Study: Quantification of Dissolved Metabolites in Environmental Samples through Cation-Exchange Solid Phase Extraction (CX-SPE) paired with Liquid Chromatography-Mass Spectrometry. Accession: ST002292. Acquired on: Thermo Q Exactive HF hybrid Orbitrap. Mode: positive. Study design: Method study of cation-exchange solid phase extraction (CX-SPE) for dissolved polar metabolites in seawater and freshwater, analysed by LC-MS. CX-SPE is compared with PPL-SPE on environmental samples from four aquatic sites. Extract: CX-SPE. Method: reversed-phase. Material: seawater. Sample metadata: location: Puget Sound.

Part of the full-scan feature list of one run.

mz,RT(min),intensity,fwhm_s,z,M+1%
152.071,0.93,2.3e6,3,-,-
114.055,0.93,2.2e6,2,1,5
299.001,0.93,7.4e5,3,-,-
122.033,0.93,7.1e5,2,-,-
151.097,0.93,3.1e6,2,1,5
173.079,0.93,1.5e6,2,-,-
152.057,0.93,1.1e6,2,-,-
196.155,0.93,1.1e6,2,-,-
168.123,0.93,7.5e5,2,-,-
99.045,0.94,8.2e5,3,-,-
107.050,0.94,5.4e5,3,-,-
128.071,0.94,5.1e5,4,-,-
244.064,0.94,3.0e6,2,1,11
125.071,0.94,1.1e6,2,-,-
130.086,0.95,4.4e6,3,1,5
170.079,0.95,1.5e6,2,-,-
123.056,0.95,5.3e5,2,-,-
127.073,0.95,4.9e5,2,-,-
225.033,0.96,9.3e5,2,1,8
159.113,0.97,1.0e6,3,1,7
167.013,0.97,4.5e6,4,1,5
90.526,0.97,1.4e6,286,-,-
102.971,0.97,5.9e5,4,-,-
151.035,0.97,4.9e5,5,1,13
166.086,0.98,2.1e6,5,1,8
215.060,0.98,7.9e5,2,-,-
143.997,0.98,3.1e6,5,1,3
182.081,0.98,1.3e6,3,1,10
131.974,0.98,1.0e6,184,-,-
203.139,0.98,9.5e5,4,1,10
125.986,0.99,5.1e6,5,1,3
259.148,0.99,5.9e5,4,1,13
180.102,0.99,1.7e6,3,1,9
110.060,1.00,9.7e5,4,-,-
228.033,1.01,9.2e5,2,-,-
299.985,1.01,1.1e6,5,-,-
317.996,1.01,9.0e5,4,-,-
323.001,1.02,6.9e6,5,1,11
364.028,1.02,4.6e6,4,1,13
500.995,1.02,3.3e6,4,1,17
341.012,1.02,3.0e6,4,1,12
369.007,1.02,7.4e5,4,1,14
456.075,1.02,5.1e5,4,-,-
439.048,1.02,4.9e5,4,-,-
678.989,1.02,4.8e5,3,1,29
220.027,1.02,4.7e5,4,-,-
139.050,1.02,5.0e6,2,1,6
101.060,1.02,8.3e5,4,-,-
121.040,1.03,8.0e6,2,1,6
338.974,1.03,2.0e6,4,1,10
524.995,1.03,8.6e5,3,1,20
93.045,1.03,4.8e5,2,-,-
144.102,1.03,8.4e5,3,1,7
237.054,1.03,4.9e5,4,-,-
273.089,1.05,9.9e6,2,1,11
141.047,1.05,1.1e6,2,1,6
137.071,1.05,1.1e6,2,-,-
130.025,1.06,2.1e6,2,-,-
152.071,1.06,1.8e6,3,-,-
124.076,1.06,4.9e5,3,-,-
195.123,1.07,5.9e6,2,1,7
240.181,1.07,1.9e6,2,1,9
217.105,1.07,1.9e6,2,1,8
137.046,1.07,1.5e6,1,1,5
131.075,1.08,6.1e7,3,1,5
114.092,1.08,1.7e6,2,1,5
132.102,1.08,9.2e5,3,-,-
412.043,1.08,8.7e5,2,1,14
159.045,1.08,7.1e5,2,-,-
126.042,1.08,7.0e5,2,-,-
228.059,1.08,6.7e5,3,-,-
113.065,1.08,5.3e5,3,-,-
179.567,1.08,5.2e5,2,-,-
135.047,1.08,2.4e6,3,-,-
146.555,1.08,2.2e6,2,-,-
256.054,1.08,9.0e5,2,-,-
123.539,1.08,7.5e5,2,-,-
191.075,1.08,6.7e5,2,2,12
159.034,1.08,4.9e5,2,-,-
233.038,1.08,4.6e5,3,-,-
157.084,1.09,5.2e5,3,-,-
128.071,1.09,1.5e6,3,1,7
111.044,1.09,7.4e5,3,-,-
146.081,1.09,7.2e5,2,-,-
128.131,1.10,2.2e6,1,-,-
174.137,1.12,5.1e6,3,1,8
127.125,1.12,5.9e5,3,-,-
173.130,1.12,5.5e5,3,-,-
166.086,1.13,4.2e6,3,1,9
120.081,1.14,3.0e6,3,1,8
307.006,1.14,9.1e5,3,1,12
144.102,1.15,1.2e6,4,1,7
96.045,1.15,5.9e5,3,-,-
176.554,1.16,1.2e6,19,2,22
141.959,1.21,7.4e5,138,-,-
113.964,1.22,3.1e6,227,-,-
135.102,1.22,3.9e6,3,1,7
157.084,1.22,1.3e6,3,1,7
180.159,1.22,6.1e5,3,1,9
102.971,1.23,6.0e5,18,-,-
159.969,1.24,7.1e5,137,-,-
230.048,1.24,1.8e6,3,1,9
149.023,1.25,1.1e6,5,1,9
155.068,1.28,5.8e5,3,-,-
139.050,1.29,5.2e5,3,-,-
98.061,1.30,8.9e5,3,-,-
125.096,1.30,6.0e5,3,1,10
194.118,1.30,7.9e6,3,1,11
143.107,1.30,1.7e6,3,1,8
183.099,1.30,5.3e5,3,-,-
239.149,1.31,4.4e6,3,1,9
284.207,1.32,2.2e6,3,1,12
261.131,1.32,1.9e6,3,1,11
256.176,1.32,1.6e6,3,1,10
100.076,1.33,8.4e6,3,1,6
115.076,1.34,2.9e6,3,1,5
336.994,1.35,1.4e6,4,1,13
298.006,1.35,7.2e5,4,1,10
321.022,1.36,4.3e6,4,1,12
362.048,1.36,2.4e6,4,1,14
339.033,1.36,1.6e6,4,1,14
497.037,1.36,1.5e6,3,1,17
184.133,1.37,5.0e5,3,-,-
116.017,1.37,4.6e5,2,-,-
316.016,1.37,5.6e5,4,1,14
166.086,1.37,5.1e5,3,1,8
126.092,1.38,5.0e5,5,-,-
160.029,1.39,6.7e5,3,-,-
197.941,1.41,6.5e5,3,-,-
230.048,1.42,2.0e6,3,1,9
117.103,1.44,7.9e6,3,1,5
102.092,1.47,9.9e5,4,1,4
182.985,1.55,1.3e6,392,-,-
171.099,1.56,2.0e6,5,1,7
149.117,1.57,1.4e6,4,1,7
194.175,1.57,1.1e6,4,1,10
172.133,1.59,5.2e5,3,1,10
114.092,1.63,2.3e7,4,1,7
305.157,1.63,1.4e6,3,-,-
300.202,1.63,2.8e6,3,1,13
283.175,1.63,1.6e6,3,1,12
328.233,1.64,1.1e6,3,1,13
264.069,1.68,1.1e6,3,1,12
302.196,1.69,8.4e5,3,1,16
102.092,1.70,1.0e6,5,1,6
112.076,1.70,8.1e5,4,1,7
215.125,1.76,5.1e5,6,1,9
138.055,1.82,9.7e5,3,1,7
129.091,1.82,5.2e5,4,1,9
183.102,1.87,4.7e5,7,-,-
140.107,1.92,1.5e6,7,1,8
159.113,1.97,4.7e5,4,1,8
151.092,2.02,2.3e6,1,1,17
191.084,2.03,6.2e5,2,1,18
149.023,2.04,3.3e6,6,1,8
169.102,2.04,3.3e6,3,1,14
150.085,2.04,1.1e6,3,-,-
168.096,2.04,1.0e6,3,-,-
344.228,2.10,2.5e6,4,1,13
122.060,2.10,9.7e6,4,1,7
105.034,2.10,5.8e5,3,1,7
327.202,2.10,5.7e5,3,1,14
372.260,2.10,5.3e5,4,1,17
349.184,2.11,9.3e5,5,-,-
120.024,2.19,7.6e5,185,-,-
227.176,2.22,1.6e6,4,1,11
259.148,2.35,9.8e5,93,-,-
116.107,2.35,1.2e6,4,1,6
158.003,2.37,8.3e5,384,-,-
98.513,2.39,1.3e6,218,-,-
124.076,2.41,4.7e5,5,1,8
236.072,2.44,5.9e5,130,-,-
126.092,2.63,5.4e5,5,1,7
388.254,2.79,1.2e6,5,1,17
393.210,2.79,4.9e5,6,-,-
128.107,2.92,5.8e5,8,1,8
163.133,2.95,5.3e7,5,1,9
185.115,2.95,2.0e7,4,1,8
208.191,2.95,9.9e6,5,1,10
107.071,2.95,6.4e6,4,1,4
180.159,2.95,6.2e6,4,1,8
247.085,2.95,1.0e6,4,1,13
142.070,2.95,1.0e6,4,-,-
130.562,2.95,9.9e5,4,-,-
182.106,2.95,5.3e5,3,2,16
150.085,3.04,7.0e5,4,-,-
196.091,3.05,7.7e5,4,-,-
259.148,3.18,9.0e5,53,-,-
123.044,3.23,1.2e6,6,1,7
138.091,3.29,4.6e5,10,1,8
135.097,3.34,9.5e5,4,1,16
300.069,3.42,1.3e6,4,1,16
142.123,3.42,6.0e5,5,1,9
145.076,3.54,8.3e5,387,-,-
116.002,3.54,5.5e5,297,-,-
300.069,3.56,4.0e7,4,1,17
322.051,3.56,1.8e6,4,1,15
179.064,3.60,4.7e5,6,1,10
432.281,3.63,6.7e5,4,1,20
217.107,3.72,2.4e6,4,1,10
